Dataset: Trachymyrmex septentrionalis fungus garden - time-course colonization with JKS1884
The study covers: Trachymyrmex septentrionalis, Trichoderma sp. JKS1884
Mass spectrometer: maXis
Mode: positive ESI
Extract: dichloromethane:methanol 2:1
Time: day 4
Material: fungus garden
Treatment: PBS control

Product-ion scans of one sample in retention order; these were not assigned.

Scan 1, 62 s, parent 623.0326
'623.032' '100'
'559.017' '4'
'558.016' '32'
'541.006' '10'
'540.004' '96'
'477.988' '38'
'475.992' '22'
'457.981' '6'
'455.985' '19'
'415.971' '13'
'413.974' '15'
'393.970' '24'
'373.965' '4'
'353.954' '5'
'351.957' '6'
'331.954' '9'
'329.957' '4'
'291.937' '5'
'290.926' '4'
'289.943' '8'
'287.946' '5'

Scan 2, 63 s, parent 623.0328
'623.031' '100'
'559.023' '5'
'558.017' '33'
'541.008' '11'
'540.006' '100'
'478.988' '5'
'477.989' '37'
'475.992' '21'
'457.981' '6'
'455.986' '18'
'415.971' '12'
'413.976' '14'
'393.971' '21'
'391.976' '4'
'353.955' '5'
'351.959' '7'
'331.952' '9'
'329.958' '5'
'290.926' '4'
'289.944' '5'
'287.948' '4'
'269.936' '4'

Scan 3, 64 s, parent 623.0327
'623.033' '95'
'559.019' '5'
'558.016' '32'
'541.008' '12'
'540.006' '100'
'478.985' '5'
'477.989' '36'
'475.993' '22'
'457.983' '6'
'455.986' '18'
'415.972' '13'
'413.978' '13'
'395.965' '4'
'393.970' '22'
'373.962' '6'
'353.955' '4'
'351.959' '8'
'331.953' '11'
'329.960' '4'
'289.944' '8'
'287.948' '4'
'125.994' '4'

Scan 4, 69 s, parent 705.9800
'705.977' '33'
'688.300' '5'
'686.003' '9'
'677.967' '7'
'645.007' '8'
'644.008' '100'
'623.027' '5'
'622.034' '9'
'603.018' '9'
'602.777' '5'
'602.025' '32'
'582.006' '10'
'534.457' '7'
'450.043' '6'
'412.166' '6'
'314.847' '6'
'308.937' '7'
'298.908' '6'
'286.975' '5'
'177.006' '6'

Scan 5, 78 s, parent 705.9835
'705.981' '32'
'677.992' '7'
'645.027' '10'
'644.013' '100'
'623.032' '5'
'622.019' '11'
'617.941' '7'
'602.023' '31'
'492.857' '6'
'458.890' '6'
'276.142' '6'
'230.065' '5'
'197.956' '6'
'132.992' '7'

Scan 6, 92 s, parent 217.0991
'212.957' '9'
'194.942' '13'
'189.026' '7'
'188.969' '6'
'173.100' '6'
'171.058' '6'
'159.115' '13'
'155.062' '13'
'148.048' '6'
'146.082' '7'
'146.068' '7'
'145.086' '10'
'144.083' '100'
'143.078' '7'
'140.990' '6'
'138.918' '6'
'132.109' '6'
'128.053' '6'
'115.058' '7'
'107.052' '7'
'105.075' '6'
'104.060' '6'

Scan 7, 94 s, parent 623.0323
'623.032' '99'
'558.017' '36'
'541.009' '12'
'540.005' '100'
'478.988' '6'
'477.989' '40'
'475.993' '23'
'457.984' '7'
'455.986' '20'
'415.972' '14'
'413.977' '15'
'395.966' '5'
'393.970' '24'
'373.962' '5'
'353.954' '5'
'351.960' '8'
'333.949' '4'
'331.953' '14'
'291.940' '4'
'290.927' '5'
'289.942' '8'
'287.946' '5'

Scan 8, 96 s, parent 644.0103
'644.016' '100'
'637.980' '6'
'630.815' '6'
'622.051' '7'
'602.030' '28'
'582.026' '9'
'428.246' '4'
'393.981' '5'
'373.957' '7'
'353.979' '5'
'329.963' '4'
'297.099' '6'
'244.916' '5'
'229.794' '4'
'161.087' '4'
'124.001' '5'

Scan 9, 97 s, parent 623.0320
'623.031' '100'
'558.016' '36'
'541.008' '12'
'540.005' '99'
'478.986' '4'
'477.987' '39'
'475.993' '22'
'457.984' '8'
'455.985' '19'
'415.972' '15'
'413.976' '13'
'393.969' '23'
'373.963' '4'
'353.955' '6'
'351.959' '10'
'333.948' '4'
'331.952' '12'
'329.957' '4'
'291.937' '6'
'290.927' '4'
'289.943' '7'
'287.948' '5'

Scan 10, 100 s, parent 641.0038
'641.005' '32'
'619.960' '11'
'603.022' '31'
'602.021' '100'
'579.465' '11'
'558.009' '13'
'518.006' '12'
'479.047' '11'
'462.949' '15'
'455.978' '12'
'419.067' '13'
'370.147' '12'
'331.219' '26'
'321.170' '12'
'221.078' '13'
'145.079' '11'
'115.092' '12'

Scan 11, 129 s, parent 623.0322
'623.031' '91'
'559.020' '5'
'558.016' '32'
'541.008' '12'
'540.006' '100'
'478.990' '5'
'477.989' '38'
'475.993' '21'
'457.984' '6'
'455.987' '17'
'415.971' '16'
'413.977' '15'
'395.965' '5'
'393.971' '22'
'391.975' '4'
'373.963' '4'
'351.960' '8'
'331.952' '11'
'291.938' '4'
'290.928' '4'
'289.942' '7'
'287.948' '5'

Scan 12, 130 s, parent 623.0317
'623.033' '95'
'559.021' '4'
'558.016' '37'
'541.010' '12'
'540.006' '100'
'478.988' '5'
'477.989' '43'
'475.994' '23'
'457.981' '7'
'455.987' '21'
'415.973' '13'
'413.976' '16'
'393.970' '24'
'373.963' '5'
'353.954' '4'
'351.958' '8'
'333.949' '4'
'331.953' '13'
'291.938' '5'
'290.930' '4'
'289.943' '8'
'287.946' '5'

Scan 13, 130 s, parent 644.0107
'644.012' '100'
'641.494' '6'
'639.967' '7'
'622.026' '7'
'619.946' '8'
'603.023' '6'
'602.029' '45'
'601.904' '7'
'568.178' '6'
'562.015' '6'
'520.002' '7'
'333.954' '6'
'325.221' '7'
'196.962' '6'
'187.104' '7'

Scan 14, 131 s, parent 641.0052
'604.021' '12'
'603.035' '11'
'602.022' '100'
'521.162' '6'
'440.974' '6'
'407.194' '6'
'397.177' '6'
'361.253' '6'
'352.020' '6'
'350.181' '6'
'296.122' '6'
'273.014' '7'
'217.079' '10'
'189.125' '7'
'129.103' '7'

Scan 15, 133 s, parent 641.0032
'603.022' '12'
'602.021' '100'
'560.956' '8'
'508.897' '10'
'454.000' '13'
'445.953' '11'
'358.096' '8'
'355.201' '9'
'324.978' '11'
'313.206' '7'
'298.086' '9'
'282.039' '9'
'167.072' '11'
'159.075' '10'

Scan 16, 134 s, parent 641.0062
'622.021' '12'
'604.050' '8'
'603.023' '18'
'602.938' '12'
'602.021' '100'
'562.021' '8'
'541.014' '8'
'540.012' '13'
'441.295' '10'
'440.168' '12'
'415.994' '10'
'384.179' '10'
'372.191' '8'
'276.002' '10'
'273.057' '9'
'262.129' '10'
'257.127' '9'
'251.101' '9'
'249.979' '8'
'233.122' '10'
'215.140' '11'
'168.010' '11'

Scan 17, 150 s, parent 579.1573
'336.196' '8'
'329.189' '6'
'303.068' '13'
'302.953' '9'
'302.078' '16'
'301.072' '100'
'291.114' '7'
'279.069' '6'
'262.126' '6'
'249.161' '11'
'247.131' '6'
'227.085' '7'
'227.027' '8'
'217.117' '8'
'216.086' '7'
'213.128' '12'
'209.103' '13'
'181.099' '6'
'165.004' '8'
'155.080' '8'
'147.102' '8'
'132.985' '7'

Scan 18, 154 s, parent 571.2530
'419.051' '5'
'327.124' '6'
'303.061' '9'
'302.078' '20'
'301.073' '100'
'295.179' '6'
'295.111' '8'
'293.169' '33'
'293.057' '5'
'292.177' '7'
'277.182' '5'
'276.141' '8'
'272.190' '6'
'270.142' '7'
'234.096' '11'
'214.125' '5'
'175.035' '6'
'146.122' '6'
'146.069' '6'
'136.076' '9'
'133.049' '7'
'98.053' '7'

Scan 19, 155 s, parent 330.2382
'308.180' '5'
'284.142' '13'
'277.107' '8'
'238.138' '5'
'233.146' '7'
'231.172' '8'
'229.153' '16'
'213.114' '5'
'209.137' '8'
'204.106' '5'
'185.164' '7'
'166.055' '7'
'163.050' '5'
'157.084' '5'
'148.057' '5'
'137.083' '6'
'136.077' '100'
'129.102' '7'
'120.083' '26'
'119.054' '14'
'116.105' '6'
'110.072' '8'

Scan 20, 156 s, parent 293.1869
'291.163' '8'
'284.189' '11'
'228.119' '6'
'211.094' '3'
'204.116' '4'
'203.113' '13'
'202.108' '100'
'193.141' '5'
'183.131' '3'
'175.114' '5'
'172.072' '4'
'159.094' '4'
'145.094' '4'
'145.051' '25'
'129.106' '6'
'124.125' '3'
'123.119' '22'
'120.084' '4'
'103.098' '3'
'102.094' '32'

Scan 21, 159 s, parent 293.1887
'284.187' '4'
'228.125' '5'
'203.111' '11'
'202.108' '100'
'193.138' '5'
'193.040' '3'
'146.054' '5'
'145.052' '20'
'123.118' '25'
'102.094' '29'

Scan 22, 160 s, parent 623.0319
'623.032' '88'
'559.022' '4'
'558.016' '33'
'541.009' '11'
'540.005' '100'
'478.988' '4'
'477.989' '37'
'475.993' '24'
'457.984' '6'
'455.987' '22'
'415.972' '13'
'413.977' '15'
'395.967' '4'
'393.970' '23'
'353.954' '6'
'351.959' '8'
'331.954' '11'
'329.959' '5'
'291.938' '5'
'290.928' '4'
'289.942' '6'
'269.937' '4'

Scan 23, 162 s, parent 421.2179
'313.207' '4'
'300.013' '4'
'294.101' '5'
'276.147' '33'
'263.130' '21'
'262.129' '100'
'260.120' '4'
'258.136' '5'
'257.188' '7'
'245.125' '4'
'244.119' '17'
'230.104' '4'
'220.097' '7'
'216.124' '5'
'183.075' '4'
'176.051' '5'
'145.104' '6'
'144.103' '38'
'136.075' '7'
'133.050' '38'
'111.082' '7'
'98.102' '13'

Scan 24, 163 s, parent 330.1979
'279.145' '25'
'261.134' '27'
'251.149' '26'
'243.173' '9'
'240.094' '8'
'238.137' '10'
'237.135' '100'
'233.138' '23'
'223.157' '12'
'220.110' '19'
'213.126' '22'
'209.138' '12'
'185.164' '10'
'185.099' '12'
'174.077' '14'
'173.130' '13'
'172.153' '9'
'171.149' '34'
'166.061' '51'
'147.082' '12'
'110.075' '38'
'95.063' '8'

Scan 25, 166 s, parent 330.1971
'279.143' '30'
'261.134' '45'
'251.151' '14'
'238.136' '14'
'237.136' '100'
'234.143' '7'
'233.140' '30'
'231.174' '15'
'223.161' '7'
'220.107' '12'
'214.131' '6'
'213.123' '13'
'209.140' '19'
'199.145' '10'
'173.127' '7'
'171.149' '43'
'166.061' '54'
'130.052' '8'
'117.074' '6'
'116.111' '6'
'116.073' '25'
'110.073' '30'

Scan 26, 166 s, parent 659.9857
'602.027' '25'
'458.236' '9'
'376.198' '21'
'369.172' '9'
'350.217' '20'
'318.150' '12'
'311.179' '26'
'310.175' '100'
'285.128' '8'
'280.152' '9'
'242.155' '11'
'237.135' '25'
'229.128' '11'
'229.092' '8'
'215.127' '13'
'214.127' '15'
'213.125' '53'
'195.109' '13'
'187.105' '9'
'185.076' '10'
'166.061' '9'
'129.064' '9'

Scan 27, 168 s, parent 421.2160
'361.241' '5'
'353.082' '5'
'301.196' '6'
'293.171' '5'
'289.986' '5'
'263.129' '14'
'262.129' '100'
'254.061' '5'
'244.118' '19'
'243.173' '12'
'211.147' '7'
'208.056' '5'
'202.105' '5'
'173.088' '7'
'144.101' '17'
'136.078' '13'
'134.053' '7'
'133.051' '75'
'130.088' '7'
'111.081' '7'
'103.046' '6'
'102.062' '6'

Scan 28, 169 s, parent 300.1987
'246.152' '10'
'245.150' '19'
'227.134' '12'
'218.126' '8'
'217.127' '9'
'216.125' '88'
'203.109' '12'
'202.107' '100'
'201.130' '8'
'200.146' '6'
'176.092' '7'
'162.074' '6'
'160.075' '8'
'159.067' '31'
'145.053' '9'
'144.103' '36'
'143.119' '7'
'143.096' '25'
'136.078' '7'
'123.118' '27'
'116.110' '7'
'99.047' '12'

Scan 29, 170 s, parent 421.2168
'405.152' '5'
'404.164' '5'
'292.135' '6'
'263.132' '19'
'262.129' '100'
'262.082' '7'
'244.118' '27'
'244.079' '6'
'237.080' '5'
'220.102' '5'
'216.123' '5'
'195.088' '5'
'169.105' '4'
'167.089' '7'
'149.026' '6'
'145.105' '6'
'144.102' '42'
'136.075' '11'
'133.052' '35'
'129.103' '4'
'120.080' '6'
'119.036' '5'

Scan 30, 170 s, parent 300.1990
'257.251' '9'
'257.114' '9'
'245.154' '54'
'242.148' '13'
'229.116' '9'
'228.144' '14'
'227.140' '23'
'216.124' '95'
'212.101' '9'
'202.106' '100'
'171.114' '11'
'162.075' '13'
'159.067' '46'
'145.052' '38'
'144.104' '18'
'143.120' '76'
'143.100' '39'
'132.105' '10'
'129.105' '18'
'123.114' '13'
'115.042' '16'
'102.096' '11'

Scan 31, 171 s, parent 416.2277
'416.228' '14'
'413.161' '5'
'248.110' '8'
'242.134' '4'
'217.123' '10'
'216.122' '89'
'214.117' '4'
'213.122' '3'
'203.114' '7'
'202.108' '100'
'173.129' '9'
'160.069' '5'
'159.066' '27'
'157.133' '3'
'145.052' '16'
'130.055' '4'
'123.120' '18'
'115.042' '9'
'110.073' '4'
'102.094' '10'
'101.029' '5'

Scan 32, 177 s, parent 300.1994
'245.151' '12'
'239.089' '11'
'228.124' '5'
'227.137' '4'
'216.123' '43'
'203.109' '6'
'202.108' '100'
'201.122' '5'
'197.132' '6'
'193.136' '14'
'189.124' '9'
'171.110' '6'
'162.074' '5'
'159.066' '12'
'145.051' '19'
'143.118' '10'
'143.101' '6'
'132.102' '10'
'123.119' '34'
'102.093' '30'
'99.047' '10'
'95.093' '4'

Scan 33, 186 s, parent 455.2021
'297.118' '11'
'296.112' '83'
'291.171' '5'
'279.107' '3'
'278.100' '15'
'250.108' '3'
'228.134' '4'
'200.137' '7'
'179.089' '8'
'178.087' '100'
'133.088' '6'
'132.082' '75'
'120.084' '11'
'119.034' '3'
'105.071' '4'

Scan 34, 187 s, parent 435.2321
'358.152' '4'
'277.148' '14'
'276.144' '100'
'258.134' '35'
'257.185' '8'
'245.144' '4'
'230.139' '5'
'201.122' '5'
'200.112' '4'
'188.065' '4'
'157.068' '4'
'144.102' '17'
'134.055' '3'
'133.051' '82'
'132.062' '7'
'126.101' '7'
'115.043' '7'
'103.043' '4'
'101.007' '3'
'99.100' '4'
'98.098' '6'
'95.091' '4'

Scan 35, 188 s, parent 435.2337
'435.236' '4'
'277.146' '14'
'276.145' '95'
'259.165' '4'
'258.133' '27'
'230.137' '5'
'213.121' '5'
'173.127' '5'
'161.052' '4'
'158.082' '4'
'155.119' '9'
'151.078' '4'
'144.101' '21'
'134.057' '7'
'133.051' '100'
'129.021' '5'
'116.071' '5'
'115.043' '9'
'107.055' '4'
'103.036' '5'
'98.100' '6'
'95.086' '4'

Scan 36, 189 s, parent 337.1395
'207.046' '4'
'206.050' '5'
'179.053' '19'
'178.094' '5'
'178.050' '100'
'177.106' '6'
'173.135' '4'
'143.123' '3'
'136.087' '5'
'133.108' '4'
'132.083' '4'
'121.087' '6'
'120.084' '27'
'103.055' '4'

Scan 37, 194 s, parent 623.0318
'623.032' '86'
'558.017' '34'
'541.007' '13'
'540.006' '100'
'478.988' '5'
'477.990' '39'
'475.993' '24'
'457.982' '7'
'455.987' '20'
'415.972' '13'
'413.976' '14'
'393.970' '22'
'373.964' '5'
'353.955' '5'
'351.959' '9'
'333.948' '4'
'331.953' '13'
'291.936' '4'
'290.926' '4'
'289.942' '7'
'287.947' '4'
'269.936' '5'

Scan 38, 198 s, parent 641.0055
'602.018' '100'
'540.004' '28'
'518.003' '14'
'509.607' '14'
'471.285' '14'
'470.312' '14'
'457.260' '28'
'448.205' '16'
'416.219' '19'
'415.222' '29'
'414.221' '30'
'383.083' '16'
'377.171' '15'
'359.142' '23'
'349.164' '19'
'312.113' '15'
'302.962' '16'
'227.142' '14'
'213.121' '33'
'211.143' '22'
'178.055' '17'
'146.074' '16'

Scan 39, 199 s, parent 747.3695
'710.348' '7'
'623.317' '12'
'603.316' '17'
'575.316' '12'
'495.217' '16'
'490.227' '16'
'397.205' '22'
'332.159' '22'
'323.141' '12'
'322.138' '28'
'292.167' '15'
'283.188' '10'
'282.181' '53'
'277.119' '7'
'269.117' '19'
'261.121' '8'
'169.098' '29'
'159.078' '13'
'137.076' '7'
'136.078' '100'
'129.104' '13'
'129.053' '7'

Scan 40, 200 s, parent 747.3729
'710.346' '6'
'603.312' '11'
'495.220' '10'
'445.237' '6'
'397.210' '18'
'332.161' '19'
'323.138' '6'
'322.141' '20'
'292.162' '7'
'283.182' '7'
'282.181' '29'
'277.117' '9'
'269.112' '7'
'261.122' '9'
'233.132' '7'
'182.081' '6'
'169.098' '32'
'159.079' '13'
'141.102' '6'
'137.080' '6'
'136.077' '100'
'129.103' '14'

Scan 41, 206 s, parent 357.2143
'324.213' '11'
'250.147' '7'
'245.153' '8'
'227.133' '7'
'217.128' '18'
'216.122' '100'
'202.107' '49'
'199.176' '11'
'189.161' '6'
'187.110' '9'
'183.161' '7'
'176.085' '8'
'160.077' '6'
'159.069' '29'
'147.081' '8'
'145.049' '18'
'138.072' '8'
'129.072' '7'
'123.120' '23'
'115.039' '13'
'110.101' '7'
'99.046' '20'

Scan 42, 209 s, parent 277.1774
'277.175' '100'
'255.090' '6'
'234.111' '59'
'219.103' '6'
'216.190' '5'
'205.132' '6'
'202.084' '6'
'192.059' '7'
'178.051' '56'
'166.050' '37'
'160.993' '5'
'159.116' '9'
'156.102' '5'
'152.946' '5'
'146.104' '5'
'145.052' '10'
'142.080' '5'
'137.026' '6'
'135.086' '5'
'130.061' '5'
'123.049' '10'
'97.031' '6'

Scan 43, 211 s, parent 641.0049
'641.010' '15'
'622.040' '12'
'612.255' '8'
'604.674' '9'
'603.020' '17'
'602.026' '100'
'582.006' '7'
'518.005' '12'
'469.073' '7'
'416.981' '9'
'387.204' '7'
'366.140' '7'
'311.080' '8'
'277.135' '8'
'265.114' '7'
'244.135' '7'
'243.113' '7'
'218.111' '9'
'211.146' '11'
'201.053' '7'
'199.082' '9'
'186.131' '7'

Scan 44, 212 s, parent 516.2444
'385.146' '5'
'248.091' '18'
'221.102' '13'
'220.097' '100'

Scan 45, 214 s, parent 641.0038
'640.995' '14'
'639.280' '18'
'637.101' '13'
'603.016' '17'
'602.027' '100'
'601.965' '17'
'524.150' '13'
'359.063' '19'
'341.180' '19'
'315.105' '14'
'314.101' '19'
'308.980' '13'
'279.133' '14'
'276.144' '19'
'272.004' '13'
'268.162' '17'
'243.150' '13'
'241.173' '13'
'201.118' '14'
'200.128' '20'
'181.112' '14'
'116.074' '14'

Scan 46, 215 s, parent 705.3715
'644.012' '23'
'626.355' '14'
'608.346' '22'
'468.281' '39'
'450.268' '19'
'445.238' '14'
'369.213' '41'
'351.204' '18'
'340.151' '15'
'310.214' '28'
'304.129' '31'
'282.180' '25'
'256.131' '43'
'253.118' '52'
'233.091' '30'
'211.144' '46'
'183.150' '38'
'182.081' '100'
'159.078' '31'
'137.079' '13'
'136.078' '95'
'131.083' '14'

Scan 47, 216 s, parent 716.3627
'714.434' '11'
'637.326' '15'
'637.291' '11'
'468.288' '19'
'440.293' '10'
'402.171' '17'
'369.219' '14'
'352.215' '12'
'339.173' '11'
'310.220' '21'
'304.128' '13'
'256.128' '36'
'253.108' '11'
'233.152' '10'
'212.151' '12'
'211.145' '31'
'184.154' '19'
'183.149' '100'
'182.083' '21'
'159.077' '27'
'136.078' '30'
'131.083' '10'

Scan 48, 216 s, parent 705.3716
'678.416' '20'
'644.014' '41'
'608.341' '16'
'468.280' '41'
'445.240' '17'
'422.233' '16'
'369.209' '35'
'351.201' '19'
'340.147' '17'
'310.209' '25'
'304.132' '32'
'283.182' '16'
'282.179' '33'
'256.129' '35'
'253.116' '63'
'233.091' '22'
'211.145' '58'
'183.151' '55'
'182.082' '100'
'165.055' '27'
'159.078' '34'
'136.077' '88'

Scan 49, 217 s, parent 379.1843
'377.235' '6'
'377.190' '10'
'275.091' '8'
'250.075' '7'
'244.127' '5'
'234.112' '19'
'234.072' '5'
'233.064' '18'
'232.061' '22'
'227.100' '8'
'223.080' '8'
'222.076' '68'
'221.100' '12'
'220.098' '100'
'220.067' '9'
'204.066' '24'
'202.109' '4'
'178.047' '10'
'166.049' '7'
'147.079' '6'
'130.044' '4'
'120.081' '15'

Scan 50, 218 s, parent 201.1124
'188.040' '10'
'167.045' '6'
'161.016' '6'
'158.080' '6'
'156.088' '6'
'147.082' '6'
'138.100' '13'
'137.089' '11'
'129.062' '5'
'120.096' '9'
'119.087' '16'
'115.054' '5'
'110.108' '20'
'109.104' '47'
'105.075' '13'
'104.066' '7'
'103.057' '5'
'96.097' '14'
'95.088' '100'
'95.052' '23'

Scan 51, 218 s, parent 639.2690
'440.167' '13'
'439.163' '65'
'276.083' '11'
'275.080' '100'
'257.069' '25'
'239.059' '7'

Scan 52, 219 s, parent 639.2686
'602.017' '12'
'440.169' '9'
'439.163' '50'
'276.087' '15'
'276.059' '4'
'275.080' '100'
'258.073' '4'
'257.067' '19'
'239.060' '18'
'213.126' '3'
'185.094' '5'
'166.062' '3'

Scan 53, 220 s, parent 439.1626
'400.719' '7'
'390.218' '8'
'293.085' '9'
'276.081' '15'
'275.081' '100'
'259.080' '8'
'258.074' '12'
'257.069' '25'
'253.112' '11'
'244.094' '7'
'243.073' '8'
'240.057' '10'
'239.058' '18'
'228.134' '17'
'216.122' '10'
'209.120' '8'
'179.005' '7'
'160.097' '7'
'136.080' '8'
'132.084' '9'
'123.119' '10'
'110.072' '8'

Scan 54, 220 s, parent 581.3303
'438.267' '28'
'393.252' '22'
'370.204' '28'
'339.204' '38'
'311.208' '19'
'310.212' '53'
'299.176' '19'
'269.112' '75'
'257.124' '53'
'242.150' '97'
'226.120' '29'
'223.105' '22'
'214.155' '23'
'212.149' '20'
'211.144' '100'
'199.181' '21'
'189.088' '49'
'183.150' '59'
'182.081' '99'
'165.056' '36'
'161.094' '24'
'136.077' '30'

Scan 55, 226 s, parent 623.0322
'623.032' '86'
'559.019' '5'
'558.016' '32'
'541.008' '12'
'540.006' '100'
'478.990' '5'
'477.989' '37'
'475.992' '25'
'457.981' '7'
'455.986' '20'
'415.972' '14'
'413.976' '16'
'393.970' '21'
'373.963' '4'
'353.956' '5'
'351.960' '8'
'331.952' '11'
'329.955' '4'
'290.927' '5'
'289.943' '6'
'287.947' '5'
'269.937' '5'

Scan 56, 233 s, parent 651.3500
'622.029' '12'
'420.117' '11'
'390.223' '17'
'389.217' '22'
'376.224' '7'
'372.188' '18'
'371.205' '11'
'336.101' '8'
'279.140' '10'
'279.110' '9'
'277.131' '15'
'276.135' '79'
'271.179' '10'
'264.147' '13'
'263.141' '96'
'259.130' '17'
'258.120' '22'
'249.139' '18'
'248.139' '100'
'231.115' '16'
'197.124' '8'
'120.083' '11'

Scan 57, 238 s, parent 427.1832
'423.155' '7'
'279.101' '8'
'278.102' '8'
'267.083' '21'
'266.081' '100'
'248.081' '6'
'247.098' '6'
'241.095' '7'
'240.895' '6'
'234.112' '26'
'202.105' '16'
'198.183' '9'
'192.061' '7'
'183.166' '6'
'178.052' '19'
'167.107' '8'
'166.052' '8'
'148.082' '6'
'147.126' '7'
'146.118' '6'
'144.058' '7'
'110.075' '9'

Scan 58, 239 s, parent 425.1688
'346.161' '6'
'331.213' '12'
'278.108' '7'
'268.096' '11'
'267.083' '25'
'266.079' '100'
'264.119' '7'
'249.074' '7'
'234.112' '14'
'222.040' '10'
'220.940' '6'
'220.073' '6'
'202.109' '8'
'196.076' '8'
'182.085' '5'
'181.051' '6'
'178.050' '14'
'170.022' '6'
'166.045' '6'
'145.048' '8'
'120.087' '5'
'109.066' '5'

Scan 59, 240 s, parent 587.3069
'558.019' '9'
'475.983' '3'
'375.190' '4'
'263.137' '10'
'262.107' '30'
'235.116' '13'
'234.112' '81'
'232.097' '4'
'229.130' '3'
'214.130' '10'
'213.124' '100'
'178.049' '5'
'116.071' '5'

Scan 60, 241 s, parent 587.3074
'559.021' '8'
'558.003' '12'
'554.281' '6'
'475.986' '13'
'471.186' '6'
'370.237' '13'
'263.140' '7'
'262.107' '21'
'261.036' '6'
'235.117' '7'
'234.113' '87'
'234.071' '8'
'232.103' '9'
'229.120' '6'
'217.128' '11'
'216.125' '8'
'214.127' '18'
'213.124' '100'
'211.144' '7'
'203.111' '6'
'199.104' '8'
'192.068' '9'

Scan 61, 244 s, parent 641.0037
'640.999' '12'
'622.042' '16'
'603.035' '12'
'602.022' '100'
'594.128' '11'
'538.029' '11'
'517.976' '10'
'508.161' '11'
'415.226' '10'
'364.076' '11'
'363.161' '13'
'346.062' '14'
'331.221' '13'
'302.205' '11'
'299.169' '11'
'273.117' '10'
'252.129' '11'
'231.173' '10'
'213.116' '13'
'179.074' '12'
'121.084' '10'
'120.083' '18'

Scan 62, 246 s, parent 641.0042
'641.003' '20'
'637.985' '14'
'617.988' '8'
'603.021' '23'
'602.023' '100'
'597.153' '12'
'540.016' '8'
'505.022' '8'
'445.209' '12'
'418.006' '9'
'387.174' '8'
'374.208' '9'
'345.145' '8'
'343.147' '8'
'303.201' '9'
'262.169' '11'
'260.983' '10'
'247.101' '11'
'200.137' '10'
'193.006' '9'
'180.110' '9'
'143.119' '9'

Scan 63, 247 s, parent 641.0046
'637.970' '11'
'623.021' '7'
'603.028' '12'
'602.026' '100'
'563.220' '7'
'554.301' '9'
'540.005' '6'
'517.995' '6'
'506.295' '11'
'486.186' '6'
'458.826' '7'
'455.980' '10'
'448.131' '7'
'432.423' '8'
'359.071' '7'
'302.177' '7'
'276.161' '8'
'249.118' '7'
'240.102' '7'
'181.086' '7'
'175.094' '9'
'109.104' '9'
